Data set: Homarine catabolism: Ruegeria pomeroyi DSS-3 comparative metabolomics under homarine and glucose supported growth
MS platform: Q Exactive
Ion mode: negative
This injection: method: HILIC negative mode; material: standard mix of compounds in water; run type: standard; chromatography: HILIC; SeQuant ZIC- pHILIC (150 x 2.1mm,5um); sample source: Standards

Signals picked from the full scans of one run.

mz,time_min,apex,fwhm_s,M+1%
316.0142,7.72,4.0e4,9,-
61.0164,7.73,4.0e5,6,-
140.0178,7.73,3.3e5,19,-
140.0262,7.73,5.5e4,8,-
172.0620,7.73,5.4e4,15,-
119.0239,7.73,4.4e4,9,-
61.0168,7.75,4.5e5,7,-
106.9796,7.75,3.7e4,6,-
178.0713,7.78,2.5e5,17,-
116.0705,7.80,2.0e5,16,-
405.1197,7.80,7.3e4,17,-
383.1685,7.80,5.8e4,10,-
108.0555,7.81,1.2e5,15,-
93.0082,7.81,7.8e4,9,-
173.0459,7.81,6.7e4,8,-
149.0459,7.81,5.8e4,14,-
148.0619,7.81,5.5e4,10,-
198.0779,7.81,5.2e4,10,-
140.9851,7.83,1.1e5,63,-
267.0862,7.84,1.0e5,18,-
477.1774,7.84,5.9e4,13,-
150.0411,7.84,5.2e4,15,-
171.0667,7.86,1.5e5,10,-
160.0507,7.86,5.8e4,12,-
264.9781,7.86,5.5e4,7,-
164.0457,7.87,4.4e4,6,-
137.9855,7.87,3.9e4,9,-
533.1862,7.89,1.2e5,14,-
288.0714,7.89,1.1e5,17,-
61.0165,7.90,3.5e5,6,-
146.0524,7.90,1.4e5,16,-
226.8543,7.90,5.3e4,40,-
61.0047,7.92,4.9e4,7,-
94.9306,7.92,4.5e4,19,-
368.0412,7.93,3.2e5,27,-
350.0717,7.93,9.6e4,16,-
440.0545,7.93,5.5e4,14,-
101.0232,7.95,3.9e5,19,-
61.0168,7.95,3.8e5,5,-
240.9837,7.95,5.8e4,8,-
370.0367,7.95,5.3e4,13,-
281.2486,7.95,4.4e4,15,-
163.0059,7.96,2.1e5,14,-
181.0166,7.96,6.6e4,10,-
71.0126,7.98,2.8e5,14,-
308.9680,7.98,1.1e5,23,-
220.9754,7.98,4.1e4,10,-
214.0800,7.99,1.6e5,111,-
151.0252,7.99,1.4e5,13,-
89.0231,7.99,1.4e5,18,-
312.8988,7.99,6.5e4,9,-
467.0793,7.99,6.4e4,10,-
61.0264,7.99,6.0e4,22,-
280.9730,7.99,5.7e4,6,-
114.9329,7.99,5.1e4,14,-
61.1154,8.01,1.6e5,13,-
156.9432,8.01,9.0e4,15,-
192.9107,8.01,5.0e4,7,-
283.6373,8.01,3.8e4,20,-
302.0660,8.04,7.2e4,11,-
268.9014,8.04,6.0e4,19,-
157.0264,8.05,1.2e5,9,-
159.0235,8.07,4.3e4,7,-
123.9009,8.08,9.3e4,30,-
164.0707,8.10,7.0e4,23,-
134.8641,8.10,5.9e4,11,-
130.0399,8.11,3.3e5,6,-
90.0085,8.11,1.8e5,7,-
126.9039,8.11,1.8e5,10,-
134.8936,8.11,1.7e5,13,-
116.0242,8.11,7.7e4,10,-
119.0602,8.11,6.9e4,20,-
136.8907,8.11,6.1e4,12,-
132.8667,8.13,9.2e4,17,-
169.8332,8.13,7.7e4,7,-
246.0570,8.13,5.4e4,15,-
289.9087,8.13,5.2e4,20,-
212.9280,8.13,4.9e4,15,-
167.8358,8.13,4.3e4,9,-
171.8306,8.13,4.1e4,7,-
96.9685,8.14,1.5e5,16,-
287.9115,8.14,1.1e5,22,-
211.9308,8.14,6.2e4,15,-
192.9107,8.14,4.5e4,24,-
135.0665,8.16,4.6e5,5,-
124.0505,8.16,4.3e5,4,-
147.0666,8.16,4.3e5,4,-
157.0510,8.16,4.1e5,5,-
92.0242,8.16,3.9e5,6,-
150.0663,8.16,3.9e5,5,-
159.0667,8.16,3.8e5,7,-
155.0010,8.16,3.7e5,5,-
123.0552,8.16,3.6e5,6,-
95.0238,8.16,3.5e5,4,-
108.0191,8.16,3.4e5,5,-
173.0824,8.16,2.9e5,4,-
138.0662,8.16,2.8e5,4,-
162.0664,8.16,2.7e5,5,-
134.0713,8.16,2.5e5,4,-
186.0777,8.16,2.5e5,7,-
149.0459,8.16,2.5e5,4,-
108.0555,8.16,2.4e5,5,-
177.0773,8.16,2.4e5,5,-
189.0773,8.16,2.4e5,6,-
125.0345,8.16,2.3e5,4,-
111.0187,8.16,2.3e5,4,-
97.0394,8.16,2.0e5,5,-
146.0714,8.16,2.0e5,9,-
98.0235,8.16,2.0e5,5,-
111.0551,8.16,1.9e5,4,-
161.0458,8.16,1.6e5,8,-
139.0503,8.16,1.5e5,7,-
67.0289,8.16,1.5e5,7,-
151.0615,8.16,1.5e5,7,-
144.0557,8.16,1.5e5,7,-
198.0780,8.16,1.5e5,8,-
61.0171,8.16,1.5e5,9,-
116.0341,8.16,1.4e5,4,-
173.0460,8.16,1.4e5,5,-
121.0396,8.16,1.4e5,8,-
152.0456,8.16,1.4e5,6,-
165.0773,8.16,1.4e5,7,-
135.0552,8.16,1.3e5,7,-
148.0618,8.16,1.3e5,6,-
164.0457,8.16,1.3e5,9,-
113.0344,8.16,1.3e5,4,-
127.0502,8.16,1.2e5,6,-
161.0823,8.16,1.2e5,10,-
72.9919,8.16,1.2e5,6,-
98.0347,8.16,1.2e5,6,-
140.0454,8.16,1.1e5,7,-
146.0350,8.16,1.1e5,12,-
96.0078,8.16,1.0e5,35,-
160.0506,8.16,9.4e4,10,-
126.0297,8.16,8.5e4,9,-
123.0188,8.16,6.5e4,20,-
210.0780,8.16,6.3e4,8,-
112.0140,8.16,5.9e4,27,-
98.9656,8.16,5.4e4,15,-
94.0285,8.16,5.1e4,7,-
129.0294,8.16,4.1e4,8,-
364.8891,8.17,1.4e5,21,39
288.9088,8.19,3.2e5,17,-
209.9336,8.19,1.6e5,16,-
315.0963,8.19,1.5e5,19,-
61.0359,8.19,9.3e4,14,-
275.1038,8.19,7.1e4,21,-
146.0524,8.20,1.3e5,15,-
157.0112,8.20,4.3e4,16,-
128.0342,8.22,2.0e5,34,-
107.0370,8.22,4.8e4,5,-
467.0792,8.23,7.8e4,12,-
489.0616,8.25,4.2e4,6,-
214.0811,8.26,1.1e5,11,-
294.8881,8.30,4.0e4,7,-
256.0592,8.33,3.2e5,36,-
138.0186,8.33,9.6e4,20,-
258.0563,8.34,1.4e5,37,-
273.8830,8.34,3.7e4,6,-
65.0132,8.36,4.2e5,5,-
120.0555,8.36,3.9e5,7,-
82.0286,8.36,3.7e5,8,-
105.0446,8.36,3.3e5,6,-
121.0510,8.36,3.3e5,5,-
61.0168,8.36,3.2e5,5,-
134.0349,8.36,3.1e5,7,-
131.0352,8.36,3.0e5,8,-
148.0506,8.36,2.9e5,7,-
133.0509,8.36,2.9e5,6,-
150.0663,8.36,2.7e5,6,-
163.0616,8.36,2.4e5,7,-
159.0666,8.36,2.4e5,6,-
107.0239,8.36,2.0e5,5,-
122.0348,8.36,1.8e5,7,-
175.0617,8.36,1.6e5,6,-
198.0779,8.36,1.3e5,11,-
177.0773,8.36,1.2e5,13,-
93.0082,8.36,1.2e5,15,-
173.0459,8.36,8.5e4,15,-
121.0396,8.36,8.5e4,10,-
185.0825,8.36,8.4e4,5,-
216.0882,8.36,8.0e4,5,-
135.0665,8.36,8.0e4,10,-
76.9868,8.36,6.3e4,8,-
158.0462,8.36,6.3e4,5,-
187.0615,8.36,6.3e4,6,-
138.0298,8.36,6.0e4,6,-
98.0348,8.36,5.9e4,9,-
123.9534,8.36,5.2e4,76,-
165.0773,8.37,6.6e4,15,-
134.0462,8.37,4.8e4,23,-
65.9973,8.39,2.4e5,38,-
66.0085,8.39,2.1e5,8,-
108.0191,8.39,1.1e5,16,-
150.0299,8.39,5.5e4,9,-
213.0736,8.42,1.3e5,7,-
61.0262,8.42,5.1e4,5,-
227.2012,8.43,6.2e4,27,-
61.0161,8.45,2.5e5,4,-
155.0162,8.45,9.0e4,15,-
187.0970,8.45,6.0e4,8,-
157.0511,8.46,1.9e5,5,-
130.0399,8.46,1.6e5,5,-
149.0459,8.46,1.2e5,14,-
107.0371,8.46,5.5e4,13,-
187.0615,8.46,5.1e4,6,-
175.9991,8.48,1.3e5,18,-
134.0714,8.48,6.3e4,6,-
365.1056,8.48,5.4e4,15,-
72.0079,8.48,4.0e4,4,-
327.9831,8.49,3.8e5,22,-
309.0432,8.49,2.0e5,15,-
376.1114,8.49,8.1e4,16,-
288.0837,8.49,7.0e4,14,-
83.0126,8.49,5.3e4,11,-
115.0389,8.49,5.3e4,21,-
358.0266,8.49,5.3e4,5,-
114.9330,8.49,4.6e4,25,-
100.0392,8.51,2.0e5,31,-
300.0088,8.51,5.7e4,5,-
95.9835,8.51,4.3e4,10,-
110.0348,8.52,3.6e5,24,-
405.9603,8.52,3.4e5,25,-
79.9561,8.52,1.2e5,22,-
264.0603,8.52,9.7e4,11,-
130.0862,8.52,4.1e4,9,-
72.9919,8.52,4.0e4,14,-
119.0338,8.54,1.1e5,17,-
155.0166,8.54,9.2e4,12,-
243.0749,8.54,5.2e4,9,-
145.0509,8.55,4.1e5,4,-
331.0252,8.55,9.3e4,14,-
340.0161,8.55,5.6e4,29,-
137.9857,8.55,4.3e4,8,-
243.0813,8.57,3.7e5,15,10
74.9925,8.57,4.5e4,9,-
130.0500,8.57,3.9e4,19,-
118.9794,8.57,3.7e4,13,-
283.0782,8.58,4.0e5,28,-
169.0975,8.60,6.1e4,6,-
406.9604,8.61,6.8e4,19,-
61.0256,8.61,6.1e4,9,-
152.0456,8.63,7.9e4,18,-
483.9377,8.63,7.1e4,25,-
225.0889,8.63,5.2e4,13,-
127.0502,8.63,4.9e4,20,-
61.0268,8.63,4.3e4,5,-
329.9798,8.63,4.0e4,7,-
117.0908,8.66,5.5e4,15,-
226.8486,8.66,5.5e4,36,-
84.0191,8.67,6.1e4,10,-
407.9570,8.67,5.5e4,19,-
161.0823,8.67,4.1e4,15,-
195.9052,8.69,1.3e5,53,-
170.9960,8.69,1.0e5,38,-
133.0145,8.70,1.7e5,17,-
123.0188,8.70,6.7e4,10,-
192.9108,8.70,5.4e4,26,-
151.0384,8.70,5.4e4,6,-
121.0507,8.72,1.5e5,9,-
149.0460,8.72,6.8e4,9,-
113.0345,8.72,6.1e4,7,-
107.0370,8.72,5.5e4,13,-
154.0865,8.72,4.4e4,5,-
61.0006,8.73,2.7e5,28,-
117.9275,8.73,1.1e5,32,-
288.9091,8.75,4.3e4,9,-
283.6375,8.75,3.9e4,26,-
94.9964,8.75,3.8e4,9,-
172.0232,8.76,1.2e5,11,-
61.0043,8.76,5.5e4,12,-
95.9749,8.78,1.7e5,39,-
272.8833,8.78,1.3e5,27,-
227.5464,8.80,1.9e5,19,-
392.5738,8.80,9.4e4,21,-
227.2013,8.80,5.6e4,17,-
325.1845,8.80,4.0e4,9,-
61.0166,8.81,3.2e5,17,-
115.0057,8.81,6.4e4,109,-
74.9925,8.81,5.6e4,9,-
148.0618,8.81,3.9e4,7,-
119.0239,8.83,6.6e4,11,-
72.0079,8.83,6.3e4,42,-
162.0776,8.83,5.8e4,18,-
160.0507,8.83,5.2e4,8,-
133.0590,8.83,4.2e4,12,-
164.0345,8.83,3.8e4,6,-
100.9449,8.84,1.5e5,127,-
136.9356,8.86,5.0e4,10,-
177.0773,8.87,8.8e4,18,-
311.1687,8.87,5.3e4,9,-
336.8986,8.87,5.3e4,22,-
133.0396,8.87,4.9e4,7,-
165.0773,8.87,4.5e4,11,-
456.1009,8.89,2.7e5,26,-
293.8910,8.89,7.4e4,51,-
294.8881,8.89,5.2e4,7,-
121.0509,8.90,2.4e5,5,-
117.0909,8.90,6.8e4,24,-
187.0618,8.90,5.8e4,7,-
95.9835,8.90,5.1e4,25,-
123.9067,8.92,5.2e4,82,-
136.0321,8.93,4.6e5,8,-
61.0172,8.93,1.3e5,9,-
457.1026,8.93,7.4e4,25,-
98.0348,8.95,5.5e4,13,-
214.0813,8.96,1.2e5,13,-
226.8461,8.96,5.8e4,30,-
308.9951,8.98,4.2e5,19,18
386.9724,8.98,2.8e5,19,18
61.0259,8.98,5.4e4,18,-
82.0398,8.99,3.9e5,20,-
96.0554,8.99,1.1e5,19,-
137.0330,8.99,1.0e5,15,-
113.0345,8.99,7.3e4,11,-
165.0772,8.99,6.9e4,8,-
67.0289,8.99,6.7e4,13,-
157.0112,8.99,6.2e4,24,-
221.1542,8.99,6.1e4,11,-
94.0286,8.99,4.2e4,4,-
100.0028,8.99,4.2e4,12,-
134.9720,9.01,7.1e4,27,-
119.0603,9.01,5.7e4,14,-
74.9925,9.01,5.6e4,18,-
332.8836,9.01,5.4e4,12,-
171.0668,9.03,4.0e5,5,-
98.9478,9.03,4.0e5,200,-
118.0399,9.03,3.9e5,4,-
120.0555,9.03,3.8e5,5,-
148.0506,9.03,3.7e5,5,-
134.0349,9.03,3.5e5,5,-
133.0509,9.03,3.4e5,5,-
157.0511,9.03,3.2e5,4,-
131.0352,9.03,3.1e5,5,-
163.0616,9.03,3.0e5,6,-
136.0506,9.03,2.9e5,6,-
130.0399,9.03,2.8e5,5,-
135.0665,9.03,2.8e5,3,-
175.0618,9.03,2.7e5,4,-
147.0666,9.03,2.6e5,5,-
159.0667,9.03,2.4e5,5,-
150.0663,9.03,2.3e5,13,-
186.0777,9.03,2.1e5,5,-
122.0348,9.03,2.1e5,6,-
96.9589,9.03,1.8e5,9,-
200.0936,9.03,1.8e5,3,-
124.0505,9.03,1.8e5,7,-
189.0774,9.03,1.7e5,4,-
146.0714,9.03,1.6e5,6,-
162.0664,9.03,1.6e5,5,-
198.0779,9.03,1.5e5,5,-
370.8687,9.03,1.4e5,19,-
61.0175,9.03,1.4e5,6,-
149.0459,9.03,1.3e5,7,-
172.0620,9.03,1.3e5,3,-
173.0824,9.03,1.3e5,3,-
202.0727,9.03,1.2e5,5,-
161.0451,9.03,1.1e5,21,-
146.0349,9.03,9.0e4,3,-
164.0456,9.03,8.9e4,7,-
187.0617,9.03,8.8e4,7,-
108.0555,9.03,8.2e4,21,-
156.9956,9.03,8.0e4,25,-
134.0713,9.03,7.5e4,29,-
116.0242,9.03,7.5e4,6,-
160.0507,9.03,7.4e4,4,-
134.0461,9.03,7.4e4,51,-
123.0189,9.03,6.8e4,13,-
127.0502,9.03,6.3e4,9,-
203.0929,9.03,6.0e4,6,-
152.0456,9.03,5.6e4,23,-
311.9016,9.06,1.2e5,17,-
239.0033,9.06,5.3e4,14,-
464.9497,9.06,4.6e4,6,-
103.0388,9.06,4.4e4,6,-
194.9393,9.07,2.0e5,27,-
72.9918,9.09,9.8e4,32,-
115.0025,9.09,4.9e4,37,-
93.0446,9.12,1.7e5,15,-
294.8881,9.12,5.4e4,15,-
154.0864,9.12,4.3e4,19,-
61.0166,9.15,3.3e5,12,-
312.8988,9.16,7.9e4,33,-
135.0665,9.18,5.2e4,15,-
325.1842,9.18,4.8e4,7,-
145.0510,9.20,4.0e5,10,-
118.0399,9.20,2.8e5,10,-
131.0352,9.20,2.7e5,9,-
130.0400,9.20,2.6e5,4,-
107.0239,9.20,1.7e5,6,-
124.0505,9.20,1.5e5,16,-
122.0348,9.20,1.3e5,11,-
144.0557,9.20,1.1e5,7,-
90.0085,9.20,9.9e4,21,-
173.0823,9.20,9.0e4,13,-
116.0243,9.20,8.7e4,9,-
119.0239,9.20,8.0e4,8,-
119.0603,9.20,6.9e4,11,-
202.0727,9.20,6.2e4,7,-
210.0782,9.20,5.9e4,12,-
